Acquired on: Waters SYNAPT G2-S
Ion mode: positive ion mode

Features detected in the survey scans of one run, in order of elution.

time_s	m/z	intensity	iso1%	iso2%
442	232.081	5.5e2	-	-
442	738.376	5.4e2	49	-
442	215.055	5.3e2	-	-
442	438.199	5.2e2	-	-
443	196.061	8.9e2	-	-
443	357.214	7.9e2	-	-
443	121.029	7.7e2	-	-
443	408.150	6.5e2	-	-
443	197.081	5.9e2	-	-
443	153.102	5.8e2	-	-
443	267.580	5.7e2	-	-
444	167.034	1.0e3	-	-
444	147.113	7.5e2	-	-
444	137.060	5.9e2	-	-
445	393.169	2.0e3	-	-
445	208.027	9.6e2	-	-
445	239.139	8.1e2	-	-
445	267.694	7.7e2	-	-
445	456.210	5.1e2	-	-
445	286.138	4.9e2	-	-
445	190.017	4.9e2	-	-
445	212.092	4.7e2	-	-
445	272.124	4.7e2	-	-
446	626.314	2.5e3	31	-
446	377.145	1.5e3	-	-
446	267.620	6.7e2	-	-
447	267.611	1.2e3	-	-
447	267.644	1.0e3	-	-
447	128.107	8.1e2	-	-
447	279.098	5.0e2	-	-
447	267.440	4.8e2	62	-
448	154.086	2.0e3	-	-
448	179.118	1.4e3	-	-
448	180.102	1.2e3	-	-
448	267.714	9.0e2	-	-
448	267.653	7.6e2	-	-
448	164.107	7.2e2	-	-
448	267.570	6.9e2	-	-
448	267.741	5.6e2	-	-
448	267.539	5.2e2	-	-
